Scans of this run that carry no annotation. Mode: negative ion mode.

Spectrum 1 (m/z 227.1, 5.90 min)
188.9; 100%

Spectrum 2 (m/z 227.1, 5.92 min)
170.0; 100%,
188.9; 97%

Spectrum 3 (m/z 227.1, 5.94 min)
138.0; 100%

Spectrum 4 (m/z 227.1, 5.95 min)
207.0; 100%

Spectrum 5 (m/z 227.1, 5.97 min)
110.0; 66%,
170.0; 57%,
188.9; 100%,
195.1; 55%

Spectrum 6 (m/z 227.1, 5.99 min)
152.1; 51%,
170.0; 100%,
227.1; 81%,
227.2; 64%

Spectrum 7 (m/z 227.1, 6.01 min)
138.0; 80%,
170.0; 53%,
206.9; 100%

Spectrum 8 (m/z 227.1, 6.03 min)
138.0; 100%,
188.9; 58%,
227.2; 58%

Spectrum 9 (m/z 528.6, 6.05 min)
126.9; 100%,
252.7; 77%,
371.0; 73%

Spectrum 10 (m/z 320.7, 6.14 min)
220.1; 100%,
302.2; 75%

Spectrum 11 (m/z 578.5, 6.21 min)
242.8; 6%,
252.8; 54%,
254.7; 100%,
320.7; 3%,
321.7; 2%,
322.7; 9%

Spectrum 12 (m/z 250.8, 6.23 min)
163.0; 79%,
188.9; 100%

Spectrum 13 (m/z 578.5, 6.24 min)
242.8; 4%,
243.8; 2%,
252.8; 42%,
254.7; 100%,
322.7; 3%

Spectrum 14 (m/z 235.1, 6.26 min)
177.1; 72%,
235.1; 100%

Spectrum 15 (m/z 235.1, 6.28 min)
177.1; 75%,
218.1; 37%,
235.1; 100%,
235.1; 36%

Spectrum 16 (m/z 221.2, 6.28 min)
221.2; 100%

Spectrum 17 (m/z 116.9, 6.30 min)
116.9; 100%

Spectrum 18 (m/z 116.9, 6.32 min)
116.9; 100%

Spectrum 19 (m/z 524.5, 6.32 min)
126.9; 100%,
202.9; 59%,
274.8; 53%

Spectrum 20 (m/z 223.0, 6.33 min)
156.9; 100%

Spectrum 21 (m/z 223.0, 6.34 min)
116.9; 88%,
223.0; 100%

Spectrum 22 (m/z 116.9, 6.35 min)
100.9; 37%,
116.9; 100%

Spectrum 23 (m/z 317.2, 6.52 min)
230.1; 100%

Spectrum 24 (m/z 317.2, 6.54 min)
255.2; 100%

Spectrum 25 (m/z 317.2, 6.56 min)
147.1; 100%

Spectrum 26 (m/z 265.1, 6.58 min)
265.1; 100%

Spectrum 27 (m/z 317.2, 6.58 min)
300.2; 100%

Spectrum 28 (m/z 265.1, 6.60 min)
265.1; 100%

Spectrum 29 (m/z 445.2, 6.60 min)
149.1; 100%

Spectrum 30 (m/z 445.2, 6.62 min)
126.9; 100%

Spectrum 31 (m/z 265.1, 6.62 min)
265.1; 100%

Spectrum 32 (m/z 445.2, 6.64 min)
277.2; 100%,
412.9; 66%

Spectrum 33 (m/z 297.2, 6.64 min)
183.0; 30%,
297.2; 100%

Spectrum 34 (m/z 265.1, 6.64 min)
265.1; 100%

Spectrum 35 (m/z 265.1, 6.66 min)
163.4; 2%,
265.1; 100%

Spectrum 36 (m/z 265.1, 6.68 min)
126.9; 2%,
265.1; 100%

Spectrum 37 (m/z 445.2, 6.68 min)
187.0; 100%

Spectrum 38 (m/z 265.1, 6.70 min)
265.1; 100%

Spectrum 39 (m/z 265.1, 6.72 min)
265.1; 100%

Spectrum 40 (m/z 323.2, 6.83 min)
305.2; 100%,
306.2; 34%,
323.2; 17%,
323.2; 13%

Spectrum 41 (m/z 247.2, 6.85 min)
188.9; 100%

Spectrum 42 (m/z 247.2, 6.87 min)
126.9; 96%,
247.2; 100%

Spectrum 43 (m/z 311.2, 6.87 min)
183.0; 22%,
311.2; 100%

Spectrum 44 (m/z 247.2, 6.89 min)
247.2; 100%

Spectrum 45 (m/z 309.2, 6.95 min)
162.8; 3%,
218.2; 2%,
309.2; 100%

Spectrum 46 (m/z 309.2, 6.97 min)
183.0; 2%,
309.2; 100%,
309.2; 2%

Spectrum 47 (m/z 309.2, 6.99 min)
309.2; 100%

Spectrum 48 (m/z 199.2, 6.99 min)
199.2; 100%

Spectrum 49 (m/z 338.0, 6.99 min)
319.2; 100%

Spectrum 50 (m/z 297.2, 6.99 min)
279.2; 37%,
297.2; 100%

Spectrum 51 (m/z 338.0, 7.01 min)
319.2; 100%

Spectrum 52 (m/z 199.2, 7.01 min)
199.2; 100%

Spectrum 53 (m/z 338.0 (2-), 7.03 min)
265.0; 13%,
451.1; 57%,
453.1; 49%,
454.1; 18%,
487.1; 88%,
489.1; 63%,
490.1; 17%,
491.1; 19%,
523.1; 98%,
524.1; 22%,
525.1; 100%,
526.1; 35%,
527.1; 39%,
528.1; 14%,
559.0; 58%,
561.0; 85%,
562.0; 17%,
563.0; 46%

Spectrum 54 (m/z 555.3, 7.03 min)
225.0; 8%,
555.3; 100%

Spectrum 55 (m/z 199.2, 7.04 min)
199.2; 100%

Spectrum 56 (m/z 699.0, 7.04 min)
126.9; 30%,
309.2; 10%,
561.0; 12%,
602.0; 14%,
681.3; 12%,
697.0; 19%,
699.0; 100%

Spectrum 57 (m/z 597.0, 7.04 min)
116.9; 31%,
126.9; 100%,
524.1; 32%,
595.0; 58%

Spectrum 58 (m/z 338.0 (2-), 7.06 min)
114.9; 23%,
451.1; 53%,
452.1; 15%,
453.1; 39%,
487.1; 63%,
489.1; 60%,
490.1; 18%,
491.1; 25%,
523.1; 100%,
524.1; 16%,
525.1; 83%,
527.1; 80%,
528.1; 19%,
559.0; 58%,
560.0; 16%,
561.0; 57%,
563.0; 47%,
564.0; 18%

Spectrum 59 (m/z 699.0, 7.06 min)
126.9; 26%,
561.0; 9%,
600.0; 11%,
640.0; 8%,
661.0; 13%,
665.0; 10%,
697.0; 29%,
699.0; 100%

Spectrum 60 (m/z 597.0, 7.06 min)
126.9; 100%

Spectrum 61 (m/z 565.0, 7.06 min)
114.9; 31%,
116.9; 58%,
126.9; 46%,
455.1; 42%,
457.1; 58%,
491.1; 66%,
492.1; 60%,
494.1; 32%,
495.1; 35%,
527.1; 58%,
529.1; 51%,
530.1; 40%,
565.0; 100%

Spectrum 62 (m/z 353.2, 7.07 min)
220.1; 6%,
353.2; 100%

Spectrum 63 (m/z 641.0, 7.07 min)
126.9; 100%

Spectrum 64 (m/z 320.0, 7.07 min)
167.1; 100%

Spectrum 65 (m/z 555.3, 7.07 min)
126.9; 7%,
555.3; 100%

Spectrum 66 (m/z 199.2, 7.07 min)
199.2; 100%

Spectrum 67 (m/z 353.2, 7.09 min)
353.2; 100%

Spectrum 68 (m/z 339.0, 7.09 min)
114.9; 100%

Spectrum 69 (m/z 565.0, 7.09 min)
114.9; 57%,
419.1; 42%,
491.1; 100%,
492.1; 72%,
493.1; 45%,
529.1; 59%,
531.0; 37%,
565.0; 64%

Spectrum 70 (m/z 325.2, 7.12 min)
183.0; 12%,
325.2; 100%

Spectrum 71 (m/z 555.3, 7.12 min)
555.3; 100%

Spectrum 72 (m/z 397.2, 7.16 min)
397.2; 100%

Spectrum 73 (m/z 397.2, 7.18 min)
293.2; 6%,
397.2; 100%,
397.3; 6%

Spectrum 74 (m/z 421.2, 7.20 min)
421.2; 100%

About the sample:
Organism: Asparagopsis taxiformis
Mass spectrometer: Bruker timsTOF
Study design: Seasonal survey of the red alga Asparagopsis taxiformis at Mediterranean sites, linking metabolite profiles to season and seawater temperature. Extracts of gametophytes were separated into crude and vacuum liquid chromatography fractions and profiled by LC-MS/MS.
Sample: time: Winter; material: gametophyte thalli; sampling year: 2022; fractiontype: H'
Data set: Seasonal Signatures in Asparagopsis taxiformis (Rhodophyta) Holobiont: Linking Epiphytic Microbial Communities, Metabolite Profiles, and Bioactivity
